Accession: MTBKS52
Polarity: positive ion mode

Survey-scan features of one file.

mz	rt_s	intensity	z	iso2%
447.256	874	2.2e1	-	-
508.497	874	1.3e1	-	-
490.450	874	9.1e0	-	-
633.608	874	7.1e0	-	-
247.889	875	8.8e0	-	-
101.967	875	7.7e0	-	-
112.518	875	3.8e1	-	-
670.626	875	8.7e0	-	-
634.631	875	8.1e0	-	-
464.403	875	6.1e0	-	-
284.911	876	2.8e1	-	-
506.480	876	1.6e1	-	-
246.889	876	6.1e0	-	-
256.265	877	4.4e1	-	-
101.073	877	3.1e1	-	-
503.429	877	6.1e0	-	-
286.913	877	1.5e1	-	-
101.511	877	1.2e1	-	-
616.581	877	1.1e1	-	-
154.968	878	9.1e0	-	-
391.809	878	5.1e0	-	-
113.019	879	2.5e1	-	-
182.972	879	3.6e1	-	-
186.982	879	2.6e1	-	-
592.582	879	1.8e1	-	-
538.522	879	1.5e1	-	-
604.577	880	1.3e1	-	-
290.618	880	1.1e1	-	-
507.469	880	9.1e0	-	-
636.675	880	7.1e0	-	-
654.331	880	3.5e1	-	-
540.560	880	1.5e1	-	-
367.631	880	1.1e1	-	-
636.645	880	1.0e1	-	-
737.378	880	1.0e1	-	-
388.143	881	1.0e1	-	-
102.093	881	8.1e0	-	-
466.269	881	2.4e1	-	-
494.477	881	1.7e1	-	-
101.964	882	9.5e0	-	-
466.443	882	1.3e1	-	-
158.964	882	8.8e0	-	-
125.970	882	8.1e0	-	-
539.203	883	4.8e1	-	-
223.992	883	2.7e1	-	-
541.191	883	2.6e1	-	-
508.491	883	1.9e1	-	-
611.632	883	1.0e1	-	-
188.979	883	8.1e0	-	-
284.917	883	2.6e1	-	-
594.602	883	1.7e1	-	-
622.609	883	1.7e1	-	-
610.614	883	1.4e1	-	-
532.493	883	1.3e1	-	-
590.578	883	1.2e1	-	-
563.536	883	8.1e0	-	-
608.615	884	1.7e1	-	-
165.994	884	1.3e1	-	-
245.888	884	3.1e1	-	-
620.603	884	1.8e1	-	-
102.130	884	1.2e1	-	-
493.467	884	9.1e0	-	-
583.612	884	9.1e0	-	-
654.632	884	6.1e0	-	-
483.277	885	2.4e1	-	-
548.523	885	1.8e1	-	-
554.582	885	1.5e1	-	-
312.258	885	1.3e1	-	-
537.209	885	1.2e1	-	-
286.915	885	9.1e0	-	-
270.098	885	4.6e1	-	-
565.554	885	1.1e1	-	-
498.515	885	1.1e1	-	-
178.991	885	7.1e0	-	-
645.641	885	5.1e0	-	-
608.621	886	2.1e1	-	-
524.522	886	1.9e1	-	-
636.641	886	1.9e1	-	-
613.226	886	1.3e1	-	-
270.102	886	4.3e1	2	-
632.619	886	1.6e1	-	-
603.564	886	1.1e1	-	-
467.446	886	8.2e0	-	-
272.100	886	7.1e0	-	-
111.973	886	6.1e0	-	-
144.981	887	1.9e1	-	-
685.135	887	1.4e1	-	-
662.665	887	1.1e1	-	-
715.204	887	1.0e1	-	-
114.018	887	1.0e1	-	-
586.551	887	8.1e0	-	-
141.986	887	3.8e1	-	-
241.890	887	2.4e1	-	-
586.518	887	9.1e0	-	-
672.656	887	8.1e0	-	-
182.197	887	7.9e0	-	-
605.577	887	6.9e0	-	-
271.099	888	2.5e1	-	-
568.586	888	1.6e1	-	-
550.535	888	1.4e1	-	-
576.556	888	1.4e1	-	-
504.465	888	1.2e1	-	-
521.506	888	7.1e0	-	-
670.620	888	5.1e0	-	-
639.146	888	2.0e1	-	-
580.578	888	1.6e1	-	-
660.635	888	1.3e1	-	-
648.648	889	1.6e1	-	-
577.550	889	1.3e1	-	-
185.991	889	1.1e1	-	-
113.968	889	1.0e1	-	-
534.500	890	1.7e1	-	-
575.537	890	9.1e0	-	-
448.254	890	4.7e1	-	-
153.963	890	5.1e0	-	-
223.991	891	3.0e1	-	-
480.457	891	1.6e1	-	-
313.914	891	1.3e1	-	-
623.609	891	9.1e0	-	-
622.628	892	2.3e1	-	-
482.469	892	2.3e1	-	-
113.965	892	1.6e1	-	-
470.476	892	1.1e1	-	-
270.105	892	4.5e1	-	-
506.264	892	2.7e1	-	-
506.479	892	2.3e1	-	-
604.596	892	2.2e1	-	-
574.534	892	1.4e1	-	-
690.695	893	1.4e1	-	-
481.467	893	7.1e0	-	-
592.583	893	2.4e1	-	-
606.594	893	2.1e1	-	-
570.486	893	1.0e1	-	-
443.339	893	5.1e0	-	-
620.632	894	2.2e1	-	-
550.539	894	1.9e1	-	-
467.264	894	1.6e1	-	-
652.667	894	1.4e1	-	-
466.460	894	1.4e1	-	-
535.507	894	1.4e1	-	-
484.480	894	1.4e1	-	-
565.562	894	1.2e1	-	-
602.557	894	1.7e1	-	-
100.954	894	1.4e1	-	-
102.096	894	1.1e1	-	-
581.593	894	1.0e1	-	-
271.600	894	8.1e0	-	-
142.993	895	2.6e1	-	-
588.553	895	1.8e1	-	-
640.592	895	1.4e1	-	-
595.618	895	1.2e1	-	-
525.514	895	8.1e0	-	-
174.963	895	7.1e0	-	-
520.486	896	2.2e1	-	-
483.277	896	2.1e1	-	-
482.480	896	2.0e1	-	-
101.970	896	1.3e1	-	-
664.672	896	1.1e1	-	-
144.986	896	2.9e1	-	-
634.629	896	2.6e1	-	-
656.603	896	1.2e1	-	-
113.521	896	1.0e1	-	-
494.813	896	8.1e0	-	-
582.593	897	2.3e1	-	-
518.480	897	2.0e1	-	-
256.918	897	1.9e1	-	-
453.781	897	1.6e1	-	-
156.984	897	1.1e1	-	-
541.194	897	3.9e1	-	-
620.620	897	2.4e1	-	-
650.665	897	2.0e1	-	-
538.536	897	2.0e1	-	-
546.502	897	1.9e1	-	-
619.592	897	1.4e1	-	-
270.604	897	1.1e1	-	-
596.630	898	1.6e1	-	-
678.689	898	1.1e1	-	-
101.073	898	3.7e1	-	-
583.609	898	1.3e1	-	-
572.532	898	1.1e1	-	-
687.136	898	8.1e0	-	-
560.511	899	1.8e1	-	-
636.630	899	1.5e1	-	-
490.446	899	1.2e1	-	-
146.979	899	1.2e1	-	-
224.990	899	9.1e0	-	-
578.189	899	1.6e1	-	-
117.964	899	1.5e1	-	-
547.508	899	1.5e1	-	-
656.626	899	1.3e1	-	-
523.513	899	1.3e1	-	-
597.627	899	8.1e0	-	-
682.142	899	6.1e0	-	-
256.922	900	2.3e1	-	-
672.630	900	1.4e1	-	-
136.022	900	1.1e1	-	-
149.023	900	1.0e1	-	-
111.770	900	8.1e0	-	-
607.594	900	1.5e1	-	-
102.512	900	1.0e1	-	-
111.787	900	8.8e0	-	-
448.261	901	3.8e1	-	-
562.536	901	3.0e1	-	-
621.621	901	1.5e1	-	-
492.457	901	1.4e1	-	-
466.446	901	1.4e1	-	-
539.531	901	1.3e1	-	-
600.568	901	1.3e1	-	-
110.970	901	5.8e0	-	-
284.914	901	3.8e1	-	-
101.964	901	1.2e1	-	-
564.555	902	3.3e1	-	-
538.553	902	2.5e1	-	-
658.631	902	2.1e1	-	-
646.640	902	1.9e1	-	-
663.680	902	1.6e1	-	-
224.996	902	1.1e1	-	-
312.267	902	8.1e0	-	-
507.270	902	3.1e1	-	-
636.641	902	2.7e1	-	-
676.671	902	1.6e1	-	-
652.675	902	1.4e1	-	-
686.652	902	1.2e1	-	-
623.623	902	1.0e1	-	-
682.661	902	9.1e0	-	-
520.479	903	2.6e1	-	-
483.482	903	1.5e1	-	-
635.615	903	1.3e1	-	-
510.505	903	3.6e1	-	-
685.134	903	1.3e1	-	-
581.595	903	1.2e1	-	-
552.556	904	2.7e1	-	-
117.967	904	2.7e1	-	-
506.465	904	2.3e1	-	-
286.910	904	2.2e1	-	-
560.521	904	2.0e1	-	-
660.650	904	1.9e1	-	-
700.647	904	9.1e0	-	-
550.540	904	3.1e1	-	-
494.478	904	2.6e1	-	-
110.022	904	2.6e1	-	-
113.517	904	1.6e1	-	-
609.616	904	1.5e1	-	-
604.598	905	3.0e1	-	-
508.496	905	2.6e1	-	-
622.628	905	2.3e1	-	-
482.472	905	2.3e1	-	-
532.488	905	2.2e1	-	-
553.554	905	1.7e1	-	-
561.524	905	1.3e1	-	-
146.984	905	2.4e1	-	-
582.597	905	1.7e1	-	-
678.684	905	1.4e1	-	-
182.192	905	1.2e1	-	-
588.554	906	1.8e1	-	-
700.679	906	1.0e1	-	-
186.985	906	4.7e1	-	-
142.993	906	3.5e1	-	-
620.614	906	2.7e1	-	-
608.612	906	2.2e1	-	-
518.475	906	1.2e1	-	-
111.699	906	1.2e1	-	-
483.264	906	1.0e1	-	-
538.530	907	3.8e1	-	-
117.962	907	2.2e1	-	-
647.632	907	1.4e1	-	-
685.108	907	1.2e1	-	-
124.964	907	9.1e0	-	-
606.598	907	3.0e1	-	-
492.456	907	1.5e1	-	-
711.677	907	9.1e0	-	-
522.503	908	3.6e1	-	-
630.595	908	2.0e1	1	-
138.978	908	3.0e1	-	-
453.781	908	2.8e1	-	-
156.992	908	2.1e1	-	-
508.273	908	1.7e1	-	-
548.520	909	3.7e1	-	-
552.563	909	3.0e1	-	-
562.529	909	2.8e1	-	-
482.459	909	2.0e1	-	-
113.968	909	1.9e1	-	-
178.998	909	1.2e1	-	-
640.153	909	9.1e0	-	-
604.583	909	3.5e1	-	-
182.197	909	1.2e1	-	-
613.557	909	1.1e1	-	-
137.973	910	1.6e1	-	-
101.965	910	1.4e1	-	-
102.091	910	1.3e1	-	-
666.694	910	1.1e1	-	-
201.979	910	7.1e0	-	-
250.867	910	7.1e0	-	-
576.547	910	3.3e1	-	-
638.635	910	2.7e1	-	-
636.652	910	2.6e1	-	-
113.520	910	1.6e1	-	-
284.917	911	4.5e1	-	-
136.023	911	2.8e1	-	-
686.664	911	1.4e1	-	-
716.721	911	1.4e1	-	-
538.538	911	3.8e1	-	-
526.533	911	3.2e1	-	-
650.645	911	2.6e1	-	-
560.521	911	2.5e1	-	-
496.494	911	2.4e1	-	-
100.957	911	2.0e1	-	-
687.143	911	1.2e1	-	-
110.020	912	3.6e1	-	-
256.923	912	2.3e1	-	-
103.964	912	2.2e1	-	-
662.661	912	2.0e1	-	-
539.548	912	1.7e1	-	-
542.212	912	1.5e1	-	-
637.313	912	1.0e1	-	-
452.402	912	1.0e1	-	-
485.497	912	9.1e0	-	-
510.506	912	4.0e1	-	-
536.517	912	3.9e1	-	-
621.626	912	2.1e1	-	-
532.501	912	2.1e1	-	-
506.476	912	1.9e1	-	-
678.697	912	1.8e1	-	-
563.546	912	1.8e1	-	-
666.673	912	1.6e1	-	-
649.639	912	1.4e1	-	-
165.994	913	3.9e1	-	-
482.472	913	2.3e1	-	-
485.293	913	2.2e1	-	-
161.974	913	1.1e1	-	-
223.995	913	4.6e1	-	-
564.547	913	3.3e1	-	-
590.564	913	3.0e1	-	-
114.018	913	2.6e1	-	-
146.980	913	2.3e1	-	-
136.027	913	2.1e1	-	-
598.612	913	1.4e1	-	-
670.633	913	1.2e1	-	-
495.475	913	1.2e1	-	-
178.991	913	9.4e0	-	-
593.584	914	2.6e1	-	-
604.570	914	2.5e1	-	-
185.999	914	1.2e1	-	-
624.652	914	2.3e1	-	-
113.964	914	1.8e1	-	-
182.195	914	1.5e1	-	-
102.011	914	8.7e0	-	-
578.562	915	4.7e1	1	-
467.285	915	3.0e1	-	-
646.630	915	2.9e1	-	-
567.567	915	2.0e1	-	-
702.690	915	1.2e1	-	-
564.557	915	4.0e1	-	-
600.557	915	1.9e1	-	-
704.693	915	1.2e1	-	-
592.591	916	4.2e1	-	-
566.575	916	4.1e1	-	-
284.921	916	3.8e1	-	-
594.595	916	3.3e1	-	-
582.600	916	3.2e1	-	-
508.483	916	3.1e1	-	-
544.489	916	1.6e1	-	-
688.683	916	1.5e1	-	-
629.598	916	9.1e0	-	-
622.627	916	3.1e1	1	-
496.492	916	3.0e1	-	-
156.996	916	2.0e1	-	-
185.992	916	1.5e1	-	-
572.504	916	1.5e1	-	-
102.096	916	1.2e1	-	-
105.956	916	9.9e0	-	-
125.971	916	9.8e0	-	-
108.518	916	8.0e0	-	-
580.572	917	3.2e1	-	-
484.493	917	2.1e1	-	-
653.680	917	1.9e1	-	-
687.139	917	1.2e1	-	-
574.548	917	3.1e1	1	-
662.663	917	2.4e1	-	-
652.658	917	1.9e1	-	-
102.508	917	1.6e1	-	-
583.599	917	1.0e1	-	-
223.991	918	4.7e1	-	-
284.918	918	3.6e1	-	-
588.557	918	3.1e1	-	-
549.519	918	2.3e1	-	-
241.889	918	2.1e1	-	-
577.547	918	1.9e1	-	-
138.979	918	3.9e1	-	-
510.505	918	3.5e1	-	-
618.599	918	2.9e1	-	-
513.526	918	1.2e1	-	-
608.623	919	3.5e1	-	-
596.613	919	3.1e1	-	-
674.661	919	2.3e1	-	-
114.015	919	2.3e1	-	-
642.585	919	1.6e1	-	-
102.510	919	1.2e1	-	-
718.732	919	9.1e0	-	-
101.011	919	4.7e1	-	-
